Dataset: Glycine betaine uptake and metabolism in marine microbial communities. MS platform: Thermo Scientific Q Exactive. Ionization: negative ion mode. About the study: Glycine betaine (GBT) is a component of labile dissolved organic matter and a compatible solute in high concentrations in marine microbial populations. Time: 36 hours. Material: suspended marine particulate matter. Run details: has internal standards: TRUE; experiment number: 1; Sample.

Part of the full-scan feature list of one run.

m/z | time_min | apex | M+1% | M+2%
148.051 | 2.01 | 3.7e5 | - | -
136.051 | 2.01 | 3.6e5 | - | -
121.051 | 2.01 | 3.4e5 | - | -
133.051 | 2.01 | 3.0e5 | - | -
110.035 | 2.01 | 2.9e5 | - | -
131.035 | 2.01 | 2.9e5 | - | -
147.067 | 2.01 | 2.9e5 | - | -
228.075 | 2.01 | 2.5e5 | - | -
186.078 | 2.01 | 2.0e5 | - | -
141.000 | 2.03 | 6.5e5 | - | -
185.154 | 2.03 | 4.7e5 | - | -
283.638 | 2.03 | 2.7e5 | - | -
211.283 | 2.03 | 2.0e5 | - | -
212.871 | 2.03 | 2.0e5 | - | -
323.223 | 2.03 | 1.8e5 | - | -
148.112 | 2.03 | 1.7e5 | - | -
72.992 | 2.03 | 1.1e5 | - | -
337.239 | 2.04 | 3.2e5 | - | -
307.192 | 2.04 | 3.0e5 | - | -
283.629 | 2.04 | 2.3e5 | - | -
74.993 | 2.04 | 2.1e5 | - | -
253.145 | 2.07 | 3.6e5 | - | -
61.027 | 2.12 | 3.1e5 | - | -
213.149 | 2.12 | 1.6e5 | - | -
309.207 | 2.14 | 2.4e5 | - | -
92.049 | 2.14 | 1.7e5 | - | -
154.087 | 2.14 | 1.4e5 | - | -
102.055 | 2.14 | 1.2e5 | - | -
210.059 | 2.15 | 3.4e5 | - | -
90.970 | 2.15 | 1.4e5 | - | -
146.965 | 2.15 | 1.3e5 | - | -
231.974 | 2.17 | 6.8e5 | - | -
235.984 | 2.17 | 1.9e5 | - | -
131.035 | 2.19 | 2.1e5 | - | -
165.019 | 2.19 | 2.1e5 | - | -
157.051 | 2.19 | 2.0e5 | - | -
89.042 | 2.19 | 1.7e5 | - | -
92.024 | 2.20 | 6.4e5 | - | -
65.013 | 2.20 | 5.4e5 | - | -
148.051 | 2.20 | 3.4e5 | - | -
95.024 | 2.20 | 2.9e5 | - | -
199.133 | 2.20 | 1.3e5 | - | -
159.102 | 2.22 | 5.8e5 | - | -
229.181 | 2.22 | 1.3e5 | - | -
72.008 | 2.23 | 1.2e5 | - | -
112.984 | 2.25 | 6.1e5 | - | -
228.070 | 2.25 | 3.2e5 | - | -
159.067 | 2.25 | 2.1e5 | - | -
61.037 | 2.25 | 1.5e5 | - | -
185.027 | 2.27 | 1.5e5 | - | -
91.029 | 2.28 | 6.1e5 | - | -
170.027 | 2.28 | 5.9e5 | - | -
130.040 | 2.28 | 2.2e5 | - | -
97.040 | 2.28 | 1.4e5 | - | -
196.170 | 2.30 | 1.5e5 | - | -
329.234 | 2.30 | 1.3e5 | - | -
123.901 | 2.31 | 1.6e5 | - | -
155.071 | 2.31 | 1.4e5 | - | -
227.201 | 2.33 | 1.4e5 | - | -
114.019 | 2.33 | 1.2e5 | - | -
60.870 | 2.34 | 6.4e5 | - | -
215.165 | 2.34 | 3.5e5 | - | -
61.027 | 2.34 | 3.4e5 | - | -
351.218 | 2.34 | 2.5e5 | - | -
185.118 | 2.34 | 2.2e5 | - | -
163.076 | 2.34 | 1.2e5 | - | -
117.018 | 2.34 | 1.0e5 | - | -
375.181 | 2.36 | 2.3e5 | - | -
61.010 | 2.36 | 2.0e5 | - | -
60.974 | 2.36 | 1.9e5 | - | -
112.936 | 2.36 | 1.8e5 | - | -
167.959 | 2.36 | 1.3e5 | - | -
199.007 | 2.37 | 2.5e5 | - | -
168.102 | 2.37 | 1.9e5 | - | -
72.008 | 2.37 | 1.2e5 | - | -
157.011 | 2.37 | 1.1e5 | - | -
145.086 | 2.39 | 4.3e5 | - | -
196.097 | 2.39 | 1.9e5 | - | -
65.013 | 2.40 | 6.5e5 | - | -
92.024 | 2.40 | 6.3e5 | - | -
121.051 | 2.40 | 5.1e5 | - | -
120.056 | 2.40 | 5.0e5 | - | -
68.013 | 2.40 | 4.6e5 | - | -
136.051 | 2.40 | 4.6e5 | - | -
163.062 | 2.40 | 4.4e5 | - | -
133.051 | 2.40 | 4.3e5 | - | -
150.066 | 2.40 | 3.9e5 | - | -
81.045 | 2.40 | 3.9e5 | - | -
105.045 | 2.40 | 3.6e5 | - | -
148.051 | 2.40 | 3.5e5 | - | -
110.035 | 2.40 | 3.3e5 | - | -
123.055 | 2.40 | 3.3e5 | - | -
159.067 | 2.40 | 3.0e5 | - | -
186.078 | 2.40 | 3.0e5 | - | -
130.040 | 2.40 | 3.0e5 | - | -
147.067 | 2.40 | 2.8e5 | - | -
177.077 | 2.40 | 2.5e5 | - | -
99.019 | 2.40 | 2.2e5 | - | -
124.051 | 2.40 | 2.1e5 | - | -
107.024 | 2.40 | 2.1e5 | - | -
95.024 | 2.40 | 1.7e5 | - | -
162.066 | 2.40 | 1.7e5 | - | -
175.062 | 2.40 | 1.4e5 | - | -
281.249 | 2.40 | 1.3e5 | - | -
171.067 | 2.42 | 3.7e5 | - | -
118.040 | 2.42 | 3.6e5 | - | -
131.035 | 2.42 | 3.3e5 | - | -
134.035 | 2.42 | 3.2e5 | - | -
157.051 | 2.42 | 2.5e5 | - | -
201.022 | 2.42 | 2.0e5 | - | -
180.033 | 2.42 | 1.9e5 | - | -
198.078 | 2.42 | 1.5e5 | - | -
146.071 | 2.42 | 1.3e5 | - | -
330.097 | 2.42 | 1.2e5 | - | -
137.023 | 2.43 | 1.7e5 | - | -
171.011 | 2.45 | 4.0e5 | - | -
179.034 | 2.45 | 3.1e5 | - | -
325.186 | 2.45 | 2.3e5 | - | -
228.067 | 2.45 | 2.2e5 | - | -
146.024 | 2.45 | 1.1e5 | - | -
201.149 | 2.46 | 4.3e5 | - | -
165.978 | 2.46 | 3.0e5 | - | -
129.055 | 2.46 | 2.4e5 | - | -
175.097 | 2.46 | 2.3e5 | - | -
268.096 | 2.46 | 1.6e5 | - | -
148.070 | 2.46 | 1.0e5 | - | -
138.019 | 2.48 | 1.6e5 | - | -
173.118 | 2.49 | 3.3e5 | - | -
243.172 | 2.49 | 1.1e5 | - | -
193.050 | 2.51 | 2.1e5 | - | -
228.069 | 2.51 | 1.9e5 | - | -
139.006 | 2.53 | 3.2e5 | - | -
242.176 | 2.54 | 3.7e5 | - | -
61.027 | 2.54 | 3.6e5 | - | -
245.140 | 2.54 | 2.0e5 | - | -
171.102 | 2.56 | 5.0e5 | - | -
154.087 | 2.56 | 3.4e5 | - | -
112.936 | 2.56 | 8.8e4 | - | -
149.060 | 2.57 | 4.1e5 | - | -
383.096 | 2.57 | 2.2e5 | - | -
228.065 | 2.57 | 1.6e5 | - | -
164.034 | 2.59 | 2.0e5 | - | -
237.135 | 2.59 | 1.4e5 | - | -
88.003 | 2.59 | 1.1e5 | - | -
194.905 | 2.60 | 4.3e5 | - | -
199.097 | 2.60 | 3.0e5 | - | -
99.925 | 2.60 | 2.3e5 | - | -
165.040 | 2.60 | 1.5e5 | - | -
239.140 | 2.60 | 1.2e5 | - | -
336.327 | 2.60 | 1.0e5 | - | -
165.019 | 2.62 | 1.0e5 | - | -
169.008 | 2.63 | 2.6e5 | - | -
76.969 | 2.63 | 1.8e5 | - | -
229.156 | 2.63 | 9.1e4 | - | -
187.133 | 2.65 | 5.7e5 | - | -
183.102 | 2.65 | 3.0e5 | - | -
61.999 | 2.66 | 1.9e5 | - | -
145.086 | 2.66 | 1.4e5 | - | -
533.254 | 2.68 | 1.2e5 | - | -
569.265 | 2.69 | 7.0e5 | 44 | -
93.000 | 2.69 | 5.7e5 | - | -
487.306 | 2.69 | 4.8e5 | - | -
135.044 | 2.69 | 3.9e5 | - | -
189.113 | 2.69 | 3.0e5 | - | -
115.039 | 2.69 | 1.1e5 | - | -
143.070 | 2.71 | 4.6e5 | - | -
159.102 | 2.71 | 4.3e5 | - | -
169.086 | 2.71 | 3.0e5 | - | -
173.082 | 2.71 | 2.6e5 | - | -
185.082 | 2.71 | 2.5e5 | - | -
80.916 | 2.71 | 1.0e5 | - | -
178.027 | 2.72 | 4.8e5 | - | -
118.040 | 2.72 | 1.8e5 | - | -
288.157 | 2.72 | 1.7e5 | - | -
312.171 | 2.72 | 1.6e5 | - | -
121.028 | 2.74 | 6.5e5 | - | -
228.061 | 2.74 | 2.2e5 | - | -
65.013 | 2.75 | 4.2e5 | - | -
68.013 | 2.75 | 3.1e5 | - | -
114.019 | 2.75 | 2.2e5 | - | -
150.066 | 2.75 | 2.1e5 | - | -
65.997 | 2.75 | 2.0e5 | - | -
147.067 | 2.75 | 1.5e5 | - | -
99.019 | 2.75 | 1.4e5 | - | -
159.066 | 2.75 | 1.1e5 | - | -
61.017 | 2.77 | 3.3e5 | - | -
123.901 | 2.77 | 2.1e5 | - | -
146.024 | 2.77 | 1.3e5 | - | -
99.925 | 2.78 | 1.6e5 | - | -
133.051 | 2.78 | 1.6e5 | - | -
156.942 | 2.78 | 1.2e5 | - | -
246.930 | 2.80 | 2.3e5 | - | -
63.999 | 2.80 | 1.8e5 | - | -
121.075 | 2.80 | 1.4e5 | - | -
243.160 | 2.80 | 1.4e5 | - | -
61.003 | 2.81 | 3.5e5 | - | -
90.970 | 2.81 | 2.3e5 | - | -
180.957 | 2.81 | 1.8e5 | - | -
129.055 | 2.81 | 1.3e5 | - | -
92.049 | 2.81 | 1.0e5 | - | -
222.915 | 2.83 | 1.2e5 | - | -
143.915 | 2.84 | 9.3e4 | - | -
96.959 | 2.88 | 4.0e5 | - | -
61.018 | 2.88 | 2.2e5 | - | -
61.998 | 2.89 | 2.5e5 | - | -
117.018 | 2.89 | 1.2e5 | - | -
171.102 | 2.89 | 1.2e5 | - | -
102.055 | 2.91 | 1.8e5 | - | -
228.058 | 2.91 | 1.8e5 | - | -
121.028 | 2.92 | 5.1e5 | - | -
325.184 | 2.92 | 8.0e4 | - | -
101.060 | 2.94 | 4.1e5 | - | -
166.957 | 2.94 | 1.1e5 | - | -
116.933 | 2.95 | 3.4e5 | - | -
60.978 | 2.98 | 2.6e5 | - | -
136.051 | 3.00 | 6.7e5 | - | -
120.056 | 3.00 | 6.3e5 | - | -
131.035 | 3.00 | 5.8e5 | - | -
163.062 | 3.00 | 5.5e5 | - | -
148.051 | 3.00 | 5.2e5 | - | -
68.013 | 3.00 | 5.1e5 | - | -
159.067 | 3.00 | 4.9e5 | - | -
133.051 | 3.00 | 4.6e5 | - | -
121.051 | 3.00 | 4.5e5 | - | -
150.066 | 3.00 | 4.5e5 | - | -
157.051 | 3.00 | 4.5e5 | - | -
171.067 | 3.00 | 4.4e5 | - | -
111.055 | 3.00 | 4.2e5 | - | -
105.045 | 3.00 | 4.2e5 | - | -
186.078 | 3.00 | 4.2e5 | - | -
118.040 | 3.00 | 4.1e5 | - | -
123.055 | 3.00 | 4.1e5 | - | -
110.035 | 3.00 | 3.7e5 | - | -
95.024 | 3.00 | 3.7e5 | - | -
81.045 | 3.00 | 3.7e5 | - | -
138.066 | 3.00 | 3.5e5 | - | -
134.035 | 3.00 | 3.4e5 | - | -
162.067 | 3.00 | 3.3e5 | - | -
96.056 | 3.00 | 3.2e5 | - | -
124.051 | 3.00 | 3.2e5 | - | -
147.067 | 3.00 | 3.1e5 | - | -
122.035 | 3.00 | 2.9e5 | - | -
99.019 | 3.00 | 2.2e5 | - | -
177.077 | 3.00 | 2.2e5 | - | -
108.019 | 3.00 | 2.1e5 | - | -
97.040 | 3.00 | 2.1e5 | - | -
63.999 | 3.00 | 1.4e5 | - | -
72.992 | 3.00 | 1.3e5 | - | -
125.035 | 3.00 | 1.2e5 | - | -
167.057 | 3.00 | 1.0e5 | - | -
82.029 | 3.01 | 5.0e5 | - | -
65.997 | 3.01 | 3.1e5 | - | -
114.019 | 3.01 | 1.6e5 | - | -
100.039 | 3.01 | 1.2e5 | - | -
141.001 | 3.01 | 1.1e5 | - | -
222.915 | 3.01 | 9.7e4 | - | -
294.904 | 3.08 | 1.2e5 | - | -
122.966 | 3.11 | 1.9e5 | - | -
146.024 | 3.12 | 1.2e5 | - | -
227.201 | 3.12 | 1.2e5 | - | -
92.049 | 3.12 | 1.0e5 | - | -
228.058 | 3.15 | 1.5e5 | - | -
213.012 | 3.17 | 2.1e5 | - | -
140.965 | 3.17 | 1.3e5 | - | -
311.169 | 3.19 | 1.5e5 | - | -
188.939 | 3.20 | 2.9e5 | - | -
143.070 | 3.22 | 6.8e4 | - | -
228.053 | 3.23 | 2.2e5 | - | -
194.905 | 3.23 | 1.8e5 | - | -
115.039 | 3.25 | 1.3e5 | - | -
132.056 | 3.26 | 6.7e5 | - | -
138.066 | 3.26 | 2.0e5 | - | -
63.999 | 3.28 | 1.4e5 | - | -
95.024 | 3.28 | 1.4e5 | - | -
61.991 | 3.30 | 1.4e5 | - | -
146.965 | 3.30 | 1.3e5 | - | -
61.017 | 3.31 | 3.4e5 | - | -
133.991 | 3.31 | 2.6e5 | - | -
65.997 | 3.31 | 2.1e5 | - | -
159.102 | 3.31 | 7.6e4 | - | -
196.910 | 3.33 | 1.1e5 | - | -
117.055 | 3.33 | 1.0e5 | - | -
61.004 | 3.36 | 2.9e5 | - | -
88.003 | 3.36 | 1.2e5 | - | -
334.896 | 3.36 | 1.1e5 | - | -
159.067 | 3.37 | 5.8e5 | - | -
163.062 | 3.37 | 5.1e5 | - | -
148.051 | 3.37 | 4.7e5 | - | -
123.055 | 3.37 | 4.4e5 | - | -
136.051 | 3.37 | 4.2e5 | - | -
124.051 | 3.37 | 1.4e5 | - | -
60.975 | 3.39 | 1.9e5 | - | -
294.904 | 3.39 | 1.2e5 | - | -
138.019 | 3.41 | 1.4e5 | - | -
140.965 | 3.41 | 1.0e5 | - | -
325.185 | 3.44 | 1.0e5 | - | -
191.035 | 3.50 | 1.1e5 | - | -
146.965 | 3.53 | 1.4e5 | - | -
136.051 | 3.55 | 3.0e5 | - | -
138.066 | 3.55 | 2.7e5 | - | -
125.035 | 3.55 | 2.6e5 | - | -
239.140 | 3.55 | 1.6e5 | - | -
99.019 | 3.55 | 1.4e5 | - | -
146.024 | 3.55 | 9.9e4 | - | -
171.067 | 3.58 | 2.5e5 | - | -
171.102 | 3.58 | 9.5e4 | - | -
141.001 | 3.60 | 1.1e5 | - | -
61.017 | 3.61 | 2.9e5 | - | -
228.048 | 3.61 | 2.2e5 | - | -
92.049 | 3.61 | 1.8e5 | - | -
154.087 | 3.61 | 1.3e5 | - | -
294.904 | 3.64 | 1.6e5 | - | -
249.970 | 3.66 | 2.8e5 | - | -
227.201 | 3.67 | 1.5e5 | - | -
61.010 | 3.67 | 1.3e5 | - | -
140.965 | 3.67 | 1.2e5 | - | -
226.054 | 3.69 | 3.3e5 | - | -
129.091 | 3.69 | 1.4e5 | - | -
61.991 | 3.69 | 1.4e5 | - | -
225.161 | 3.70 | 1.1e5 | - | -
91.029 | 3.72 | 5.7e5 | - | -
145.051 | 3.72 | 4.6e5 | - | -
136.051 | 3.72 | 2.5e5 | - | -
111.055 | 3.72 | 2.3e5 | - | -
80.011 | 3.72 | 1.8e5 | - | -
175.062 | 3.72 | 1.7e5 | - | -
107.024 | 3.72 | 1.3e5 | - | -
132.056 | 3.74 | 5.6e5 | - | -
133.051 | 3.74 | 1.9e5 | - | -
159.067 | 3.74 | 1.2e5 | - | -
124.051 | 3.74 | 1.2e5 | - | -
115.039 | 3.75 | 1.1e5 | - | -
122.035 | 3.75 | 9.7e4 | - | -
87.044 | 3.81 | 3.6e5 | - | -
61.027 | 3.81 | 3.5e5 | - | -
100.039 | 3.81 | 1.3e5 | - | -
84.950 | 3.81 | 1.1e5 | - | -
166.957 | 3.83 | 9.6e4 | - | -
82.953 | 3.85 | 2.9e5 | - | -
61.010 | 3.85 | 1.6e5 | - | -
60.974 | 3.85 | 1.4e5 | - | -
138.019 | 3.86 | 1.7e5 | - | -
325.185 | 3.86 | 1.3e5 | - | -
60.980 | 3.88 | 4.0e5 | - | -
140.965 | 3.89 | 1.2e5 | - | -
111.019 | 3.89 | 9.3e4 | - | -
228.046 | 3.91 | 2.1e5 | - | -
95.024 | 3.92 | 1.9e5 | - | -
357.062 | 3.94 | 1.4e5 | - | -
213.012 | 3.96 | 2.9e5 | - | -
122.966 | 3.96 | 1.7e5 | - | -
154.087 | 3.96 | 1.2e5 | - | -
146.024 | 3.97 | 1.7e5 | - | -
93.045 | 3.99 | 1.6e5 | - | -
148.051 | 4.00 | 2.0e5 | - | -
186.006 | 4.02 | 1.8e5 | - | -
294.904 | 4.02 | 1.4e5 | - | -
60.979 | 4.03 | 3.0e5 | - | -
99.925 | 4.03 | 1.3e5 | - | -
60.957 | 4.05 | 2.5e5 | - | -
76.969 | 4.08 | 1.7e5 | - | -
138.066 | 4.10 | 2.0e5 | - | -
65.997 | 4.10 | 1.9e5 | - | -
228.932 | 4.11 | 3.1e5 | - | -
228.042 | 4.11 | 1.8e5 | - | -
61.017 | 4.16 | 3.1e5 | - | -
137.035 | 4.16 | 2.8e5 | - | -
110.035 | 4.16 | 1.4e5 | - | -
100.039 | 4.16 | 1.2e5 | - | -
132.056 | 4.18 | 5.8e5 | - | -
91.029 | 4.18 | 5.6e5 | - | -
92.024 | 4.18 | 4.3e5 | - | -
65.013 | 4.18 | 3.8e5 | - | -
120.056 | 4.18 | 3.5e5 | - | -
121.051 | 4.18 | 3.4e5 | - | -
82.029 | 4.18 | 3.2e5 | - | -
157.051 | 4.18 | 2.6e5 | - | -
136.051 | 4.18 | 2.6e5 | - | -
124.051 | 4.18 | 2.2e5 | - | -
150.066 | 4.18 | 2.0e5 | - | -
162.067 | 4.18 | 1.7e5 | - | -
145.051 | 4.19 | 5.5e5 | - | -
111.055 | 4.19 | 2.5e5 | - | -
186.078 | 4.19 | 2.5e5 | - | -
148.051 | 4.19 | 2.4e5 | - | -
163.062 | 4.19 | 2.3e5 | - | -
61.005 | 4.19 | 1.9e5 | - | -
111.019 | 4.19 | 1.3e5 | - | -
325.185 | 4.21 | 1.3e5 | - | -
68.013 | 4.25 | 3.0e5 | - | -
107.043 | 4.25 | 3.0e5 | - | -
228.040 | 4.25 | 2.2e5 | - | -
159.067 | 4.25 | 1.4e5 | - | -
130.040 | 4.27 | 3.8e5 | - | -
171.067 | 4.27 | 3.0e5 | - | -
198.078 | 4.27 | 1.3e5 | - | -
177.077 | 4.27 | 1.3e5 | - | -
239.140 | 4.27 | 1.2e5 | - | -
134.894 | 4.27 | 8.4e4 | - | -
171.138 | 4.29 | 2.9e5 | - | -
